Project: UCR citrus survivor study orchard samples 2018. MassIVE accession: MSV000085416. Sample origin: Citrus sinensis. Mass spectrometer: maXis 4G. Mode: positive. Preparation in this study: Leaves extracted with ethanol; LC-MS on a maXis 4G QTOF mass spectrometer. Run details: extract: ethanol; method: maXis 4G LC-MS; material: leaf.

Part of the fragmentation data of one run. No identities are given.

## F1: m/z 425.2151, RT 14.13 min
strong (>30%): 80.0258 123.0406 423.1947 423.2339 425.2166
medium (5-30%): 137.0564 177.0891 193.1218 197.0802 209.0886 217.1270 235.1335 237.1104 259.1043 261.1867 269.1368 295.1504 299.0786 319.1629 349.1547 351.1815 353.6754

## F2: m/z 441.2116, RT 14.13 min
strong (>30%): 123.0441 181.0827 195.1001 211.0945 237.1092 251.1283 389.7119 439.1597 439.2016 441.2132
medium (5-30%): 141.0591 194.0595 223.0909 240.0983 253.1020 310.1286 373.9893 379.2132 390.7114 409.2269 438.2253 439.2767

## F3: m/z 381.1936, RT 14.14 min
strong (>30%): 313.1485 379.2002 381.1912
medium (5-30%): 135.0762 137.0567 163.0734 193.0833 209.0861 223.0923 235.1277 237.1091 239.0859 255.1326 258.0917 277.1418 293.1349 297.1221 321.1250 338.0488 376.3427 379.1690 379.2398

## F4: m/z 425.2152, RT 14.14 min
strong (>30%): 423.1985 423.2386 425.2162
medium (5-30%): 123.0423 151.0770 164.0843 165.0531 177.0913 179.0706 179.0992 195.0963 197.0798 223.0983 235.1338 237.1116 251.1296 252.0823 295.1536 337.1969 349.1728 365.9788 384.9762

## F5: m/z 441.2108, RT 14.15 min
strong (>30%): 123.0418 439.1967 441.2111
medium (5-30%): 109.1009 115.9657 181.0841 183.0656 197.0788 207.1073 209.0803 221.1105 223.0930 235.9977 237.1091 240.0992 253.1053 255.1256 267.1229 295.1171 296.1546 364.2159 403.1849

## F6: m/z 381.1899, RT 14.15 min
strong (>30%): 123.0419 313.1445 381.1872
medium (5-30%): 81.0698 97.0680 137.0562 153.0559 165.0576 181.0863 187.0477 191.0690 209.0827 231.0582 233.1644 237.1074 255.0692 271.0941 313.3487 314.1532 379.1798 379.2187 379.2519

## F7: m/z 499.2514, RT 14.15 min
strong (>30%): 123.0410 177.0920 181.0834 197.0802 251.1269 311.1460 497.2350 497.2691 499.2488
medium (5-30%): 82.9433 158.9639 163.0746 207.0919 237.1131 251.1653 255.1219 268.1210 295.1159 349.0804 369.1762 419.2412 496.2626

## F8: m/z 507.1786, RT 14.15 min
strong (>30%): 265.0875 281.0788 507.1772
medium (5-30%): 178.0950 197.0802 214.0576 229.0804 237.1063 251.0681 252.0860 267.1259 277.1805 282.0792 299.0930 322.1148 361.2621 372.8128 417.3467 464.0369 505.2802 505.3293 505.4041

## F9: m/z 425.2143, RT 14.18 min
strong (>30%): 423.1980 425.2162
medium (5-30%): 123.0424 123.0794 139.0730 151.0714 176.9843 177.0968 179.0671 181.0832 193.0825 209.0816 223.0965 237.1123 238.1114 240.9751 293.1339 295.1425 423.1623 423.2236 423.2666 423.2996

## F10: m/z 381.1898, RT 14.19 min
strong (>30%): 313.1380 379.1840 381.1954
medium (5-30%): 83.0083 123.0436 123.0795 135.0768 137.0569 179.0689 179.1031 193.0837 193.1241 195.0968 197.0762 205.1598 209.0863 215.0352 237.1078 293.1361 314.1492 379.2094 379.2533

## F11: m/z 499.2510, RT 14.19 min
strong (>30%): 123.0426 497.2389 499.2455
medium (5-30%): 116.0733 121.0608 125.0952 167.0595 197.0759 209.0768 223.0974 226.9574 237.1003 251.1256 253.1101 255.1239 295.1561 367.1732 370.1707 411.1997 425.1968 425.2289 492.9952

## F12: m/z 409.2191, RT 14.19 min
strong (>30%): 407.1879 409.2165
medium (5-30%): 83.0849 177.0878 181.0834 182.1280 185.0643 193.0876 195.1016 223.1014 237.1071 249.0457 255.1205 265.8098 305.1367 335.1792 347.1796 351.1525 352.1849 363.1893 407.2397 407.2751

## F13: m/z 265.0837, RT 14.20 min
strong (>30%): 265.0859
medium (5-30%): 107.9302 121.0607 128.9504 160.0308 169.0465 183.0990 191.0716 197.0727 263.1638

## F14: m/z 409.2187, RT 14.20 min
strong (>30%): 180.0711 347.1774 407.1977 407.2293 409.2186
medium (5-30%): 93.0711 123.0420 167.0687 177.1293 179.1032 216.9217 237.1095 249.1081 261.0352 279.1191 285.1080 288.0265 309.0892 321.1623 339.1371 342.0773 407.3301

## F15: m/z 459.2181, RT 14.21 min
strong (>30%): 137.0542 197.0789 229.0892 256.1287 457.1982 457.2396 459.2237
medium (5-30%): 93.0277 109.0690 139.0693 175.0759 183.0611 193.0813 195.1153 211.0909 226.9482 238.1127 239.0916 291.1200 397.1690 457.1204 457.3211

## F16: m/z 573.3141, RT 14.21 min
strong (>30%): 81.0304 125.0588 137.0584 211.0941 226.9482 243.1747 244.1773 345.2373 346.2488 349.1389 441.2068 571.2664 573.3100
medium (5-30%): 109.1029 139.0359 143.0668 211.9895 237.1083 245.1157 261.1130 362.2488 571.4767

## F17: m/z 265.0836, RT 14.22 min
strong (>30%): 105.0587 113.0642 128.9533 131.0924 134.0594 152.1092 198.9278 206.1509 207.1360
medium (5-30%): 123.0408 151.0323 205.0846 211.9916 222.9779 240.8942 245.0115 263.1267

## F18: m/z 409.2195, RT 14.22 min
strong (>30%): 407.2044 407.2378 409.2205
medium (5-30%): 80.9416 179.1038 180.0658 181.0893 193.1600 195.1033 205.0864 216.9356 223.0997 237.1183 293.1320 293.1777 333.1706 342.7812 343.1533 345.2408 347.1796 377.1797 407.1401

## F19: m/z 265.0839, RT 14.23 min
strong (>30%): 265.0865
medium (5-30%): 80.9463 113.0577 134.0621 138.0543 160.0365 165.1141 205.0437 206.0845 222.9994 223.0859 249.8987 263.1311 263.1677

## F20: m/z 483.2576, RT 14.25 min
strong (>30%): 179.1071 295.1524 481.2368
medium (5-30%): 90.9760 109.0994 123.0069 123.0407 137.0608 165.0926 177.0866 191.1066 223.0933 226.9262 235.1308 243.1057 251.0639 252.0740 269.0794 297.1288 379.1580 480.2102 481.0067

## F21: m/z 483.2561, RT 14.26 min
strong (>30%): 123.0408 252.0717 481.2439 483.2601
medium (5-30%): 115.0753 137.0551 166.0838 181.0806 193.0803 195.1018 207.0962 219.0401 223.0977 237.1199 253.1051 257.0793 277.1407 295.1523 311.1492 312.9948 345.2457 393.1821

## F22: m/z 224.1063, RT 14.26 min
strong (>30%): 105.0324 224.1092
medium (5-30%): 77.0366 83.9294 90.9771 99.9668 106.0359 114.9573 116.9731 116.9904 128.9642 141.0026 141.9359 143.9593 161.9681 165.0136 174.9905 180.0754 182.9620 195.1030 208.9674 213.0549

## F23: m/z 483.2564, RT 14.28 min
strong (>30%): 123.0404 237.1081 255.1196 481.2490 483.2574
medium (5-30%): 121.0693 125.0618 177.0893 197.0716 211.0906 224.1124 238.1085 253.0822 259.0923 307.1483 335.1920 345.2382 387.2980 395.1733 421.2622 481.1480 481.3605

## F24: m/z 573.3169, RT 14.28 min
strong (>30%): 81.0290 243.1727 345.2429 346.2394 571.2792
medium (5-30%): 115.9685 158.9660 183.1028 191.0686 197.0804 207.0999 223.0949 237.1090 250.1103 255.1243 309.1627 369.1816 425.2189 517.3876 570.2873 570.5671 571.5060

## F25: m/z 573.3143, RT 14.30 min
strong (>30%): 123.0407 209.0775 243.1764 345.2387 346.2477 571.2666 571.3244
medium (5-30%): 81.0317 95.0850 125.0571 137.0231 164.0824 181.0863 183.0974 253.1345 265.1021 283.1196 297.1325 401.2309 443.2333 467.3701 571.4797

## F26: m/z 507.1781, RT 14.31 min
strong (>30%): 251.0683 265.0832 281.0782 505.3170 507.1751
medium (5-30%): 109.0299 123.0422 155.0722 163.0782 198.8279 207.0960 234.1027 257.0880 282.0852 311.2633 317.1319 333.1427 347.1808 381.1939 463.3252 504.2858 505.3833

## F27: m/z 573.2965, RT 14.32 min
strong (>30%): 125.0562 243.1744 345.2394 571.2734 571.3102
medium (5-30%): 81.0314 82.0362 108.0868 123.0424 147.0005 167.0306 185.0186 197.0777 237.1109 257.0930 269.1335 293.1742 315.1700 346.2428 349.1436 451.9439 571.4244

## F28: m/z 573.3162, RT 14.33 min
strong (>30%): 81.0310 243.1747 345.2417
medium (5-30%): 82.9483 123.0438 125.0570 143.0749 171.9780 179.1020 181.0818 244.1743 251.1237 255.1138 271.1011 299.0812 329.1522 346.2412 349.1412 570.2541 571.2770 571.3058 571.4998

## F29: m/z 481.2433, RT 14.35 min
strong (>30%): 251.0683 269.0797 481.2421
medium (5-30%): 90.9751 121.0600 137.0589 179.1184 193.0801 206.1223 252.0753 267.1157 277.1382 291.1670 295.1568 309.1656 346.2654 349.1418 409.2184 419.2421 423.2053 479.2101 479.2534

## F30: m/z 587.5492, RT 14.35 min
strong (>30%): 587.5451
medium (5-30%): 116.0664 123.0397 181.0853 203.0675 207.1376 209.0802 211.0921 223.0565 223.0992 226.9557 251.1316 277.1717 282.1080 317.2041 334.0934 346.2411 398.8336 405.1610 501.2821 584.2722 585.2696

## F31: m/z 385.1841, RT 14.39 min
strong (>30%): 123.0406 137.0587 383.2076 385.1805
medium (5-30%): 139.0729 148.0847 179.0717 179.1053 181.0848 193.0851 209.0802 218.9237 223.0969 235.1180 237.1156 239.1212 255.0922 295.1619 312.1556 327.1761 345.2412 357.1736

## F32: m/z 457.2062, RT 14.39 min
strong (>30%): 135.0055 137.0591 164.0845 216.9208 255.1212 267.1200 455.2350 457.2123
medium (5-30%): 95.0466 104.1070 108.0440 123.0853 132.1074 165.0522 179.1014 193.0782 195.0946 253.0987 271.1149 311.1449 415.2904 441.2951

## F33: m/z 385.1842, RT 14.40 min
strong (>30%): 123.0407 181.0838 243.1710 255.1228 295.1599 383.1707 383.2058 385.1863
medium (5-30%): 137.0553 138.0633 193.0794 195.1016 196.0737 197.0835 225.0701 238.1174 251.1521 304.9844 309.1427 311.1547 383.2522 383.2805

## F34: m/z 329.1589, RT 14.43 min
strong (>30%): 327.1581 329.1610
medium (5-30%): 81.0274 90.9777 95.0487 137.0644 179.0408 181.0873 183.0770 197.0800 201.0548 213.0530 227.0698 241.0488 243.0608 255.0613 269.1181 270.0871 271.0949 272.1025 285.1130 297.1120

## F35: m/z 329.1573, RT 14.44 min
strong (>30%): 197.0803 327.1616 329.1586
medium (5-30%): 83.0104 90.9796 125.0232 136.0524 137.0605 158.9581 163.1507 205.0483 213.0925 214.0558 239.0727 241.0515 246.8786 253.0859 255.1181 259.0907 271.0936 297.1068 298.1170

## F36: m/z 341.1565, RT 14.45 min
strong (>30%): 209.0742 339.1441 341.1581
medium (5-30%): 93.0498 123.0389 137.0571 163.1523 169.0475 175.9551 188.0534 188.9302 193.0831 197.1141 243.1706 250.1022 265.1090 272.1222 281.1012 283.1846 320.0543 339.1818 339.2117

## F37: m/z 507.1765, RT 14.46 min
strong (>30%): 251.0701 265.0788 266.0822 281.0790 507.1720
medium (5-30%): 156.9868 177.0868 189.0441 251.1261 269.0789 299.0772 307.1498 387.3211 437.1904 441.0527 441.2232 467.1976 505.2879 505.3105 505.3399 505.4089 505.4446

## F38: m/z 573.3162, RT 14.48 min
strong (>30%): 243.1716 345.2404
medium (5-30%): 81.0314 81.0709 93.0701 121.1073 125.0565 205.0935 216.9175 223.0945 244.1758 254.9540 268.1212 336.9399 346.2422 349.1358 409.3069 441.2282 530.5971 553.3040 570.2637 571.2835

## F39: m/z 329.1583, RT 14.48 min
strong (>30%): 239.0728 327.1579 329.1611
medium (5-30%): 95.0897 120.9672 129.0725 137.0571 159.0847 197.0805 213.0629 225.0932 240.0726 243.0626 251.1718 253.0829 255.0657 271.1000 285.1090 286.1489 297.1068 298.1223 327.0872

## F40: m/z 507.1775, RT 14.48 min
strong (>30%): 265.0862 281.0789
medium (5-30%): 96.0517 104.9944 157.9855 158.9681 177.0903 188.0345 201.8658 243.9391 251.0694 266.0828 267.1039 269.0740 273.1185 282.0851 299.0938 403.2367 406.8183 419.2053 505.2036 507.1726

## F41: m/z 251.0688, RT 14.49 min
strong (>30%): 251.0703
medium (5-30%): 80.9496 90.9775 114.0673 153.1827 179.0700 184.8916 184.9807 193.0867 206.0856 221.9203
weak (<5%): 105.0329 123.0418 151.1127 173.1326 206.9857

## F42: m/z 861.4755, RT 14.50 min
strong (>30%): 861.4765
medium (5-30%): 103.0121 128.9530 140.0682 184.8907 223.0953 268.3064 270.9814 300.9792 325.1851 329.0261 371.1503 420.8889 477.3004 556.8696 583.2488 605.2371 606.2413 734.6198 773.5330 801.2599 857.6477

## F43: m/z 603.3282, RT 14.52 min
strong (>30%): 90.9757 243.1718 345.2426 349.1423 601.4683
medium (5-30%): 96.0899 109.1060 123.0414 198.0778 209.0807 221.1104 237.1186 296.9536 332.9325 341.0180 350.1476 355.1780 389.2878 406.9584 570.3081 585.0153 601.5341

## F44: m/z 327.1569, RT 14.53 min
strong (>30%): 327.1591
medium (5-30%): 90.9763 123.0436 137.0548 158.9650 183.0821 197.0675 239.0685 241.0483 255.0605 256.0745 259.0914 271.0966 272.0995 285.1085 297.1111 325.1776
weak (<5%): 128.0638 203.0331 229.0457 253.0979 325.1279

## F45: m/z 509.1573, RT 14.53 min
strong (>30%): 251.0682 265.0836 281.0777 507.1727
medium (5-30%): 90.9810 123.0399 147.0001 193.0919 253.9669 254.2489 266.0861 267.0974 269.0796 280.1319 282.0758 293.1388 299.0882 306.1763 506.3665 507.2531 507.3240 507.3547

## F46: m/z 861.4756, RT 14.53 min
strong (>30%): 861.4749
medium (5-30%): 90.9756 158.9647 161.1335 166.0889 270.9792 279.1559 321.8643 329.0302 345.2308 368.9613 449.1267 583.2590 584.2523 605.2363 606.2360 607.2387 642.9499 688.9439 703.2304 723.6772 858.5720

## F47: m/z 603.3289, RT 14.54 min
strong (>30%): 243.1691 345.2393 346.2427
medium (5-30%): 81.0308 90.9766 93.0694 123.0832 143.0684 203.0319 209.1116 226.9522 259.1104 281.0717 285.1166 347.2396 349.1371 465.0476 507.2643 561.0798 600.5399 601.4880 601.5181

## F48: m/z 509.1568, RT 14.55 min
strong (>30%): 251.0700 265.0847 281.0790 507.1702
medium (5-30%): 80.9480 90.9762 96.8858 166.0829 197.0742 218.9267 237.0672 247.0438 267.0971 274.2674 299.0858 319.1921 329.1510 371.0602 465.2140 466.0999 466.9299 507.2856

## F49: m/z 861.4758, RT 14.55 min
strong (>30%): 861.4747
medium (5-30%): 226.9577 270.9862 329.0259 583.2537 605.2334 607.2382
weak (<5%): 158.9648 243.1335 288.9988 298.9700 301.2166 336.9323 374.9649 439.8946 455.0968 537.9539 544.1692 584.2545 585.7935 728.8058 858.7159

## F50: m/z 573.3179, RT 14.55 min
strong (>30%): 81.0308 345.2392 346.2450
medium (5-30%): 82.0325 123.0419 125.0585 141.0968 158.9650 200.9534 226.9520 237.1062 243.1736 244.1750 251.0683 299.0115 304.0520 349.1445 350.1413 487.3704 527.9384 570.1219 573.3105

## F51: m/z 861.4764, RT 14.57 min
strong (>30%): 861.4752
medium (5-30%): 216.9243 226.9472 329.0286 583.2515 605.2435
weak (<5%): 149.0225 184.8909 185.8890 200.9550 210.9636 270.9941 288.9908 293.1750 311.1560 320.8625 323.2009 353.1361 606.2435 607.2243 639.4916 772.5134

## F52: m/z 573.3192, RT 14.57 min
strong (>30%): 345.2418
medium (5-30%): 81.0302 90.9772 115.0876 119.0737 164.1548 200.9474 203.1800 216.9348 225.1530 243.1733 250.1149 250.1806 261.1806 312.2976 335.1184 346.2456 349.1395 503.4234 551.9702 570.2079 571.2520

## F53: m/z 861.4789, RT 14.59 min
strong (>30%): 329.0283 861.4780
medium (5-30%): 226.9531 228.9754 252.8749 270.9867 272.9826 323.1822 447.1642 583.2615 584.2604 605.2471 606.2421 607.2459
weak (<5%): 123.0824 198.9973 216.9187 262.2533 326.2301 462.8655 545.2830 561.2863

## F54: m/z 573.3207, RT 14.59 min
strong (>30%): 345.2422
medium (5-30%): 81.0314 112.1237 125.0535 135.1182 139.1208 158.9645 163.0716 185.1691 191.0936 226.9439 234.0993 235.0993 243.1727 281.2563 294.1693 325.2196 346.2445 348.2616 349.1441 349.6529 371.1864

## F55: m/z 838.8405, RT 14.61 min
strong (>30%): 226.9548 362.9358 583.2509 613.4784 614.4851
medium (5-30%): 140.0721 158.9651 160.0426 207.0744 219.2088 280.9026 353.2623 395.2731 430.9171 498.8883 515.3992 566.8838 581.2336 601.3043 615.5001 617.5153 634.8802

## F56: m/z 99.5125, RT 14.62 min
strong (>30%): 88.0043 97.0099
medium (5-30%): 78.9987 89.0033 92.0695 98.0054
weak (<5%): 91.0641 96.9819

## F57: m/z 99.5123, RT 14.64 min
strong (>30%): 88.0045 97.0092
medium (5-30%): 77.9981 78.9991 89.0031 98.0066
weak (<5%): 76.9337 79.9970 80.9942 83.9965 87.0033 92.8732 92.9494 93.0054 93.9607

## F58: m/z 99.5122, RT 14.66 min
strong (>30%): 88.0036 97.0094 98.0065
medium (5-30%): 78.9990 87.0044 89.0025 96.0082
weak (<5%): 77.0805 83.9955 84.9955 87.0233 90.0029 96.9830

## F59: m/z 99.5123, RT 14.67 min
strong (>30%): 78.9985 88.0047 97.0088 98.0072
medium (5-30%): 77.9989 79.9986 83.9960 87.0035 88.0241 89.0018 96.0086
weak (<5%): 81.9386 90.9465 96.9886

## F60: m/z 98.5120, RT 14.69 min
strong (>30%): 87.0044 96.0098
medium (5-30%): 77.9983 88.0048 97.0083
weak (<5%): 78.9992 82.9976 83.9930 86.0065 86.0151 87.0294 89.0019 90.0052 90.9495 93.0008

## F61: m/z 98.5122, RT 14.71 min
strong (>30%): 87.0042 96.0092
medium (5-30%): 77.9989 88.0063 95.0111 97.0098
weak (<5%): 79.0001 82.9978 86.0052

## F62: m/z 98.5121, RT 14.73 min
strong (>30%): 87.0045 96.0095
medium (5-30%): 77.9989 88.0041 95.0124
weak (<5%): 82.9934 97.0099

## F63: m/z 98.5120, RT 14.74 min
strong (>30%): 87.0041 96.0094
medium (5-30%): 77.9987 82.9970 97.0103
weak (<5%): 78.9978 81.9389 86.0065 88.0076 88.0255 89.9406 90.9471 95.0088
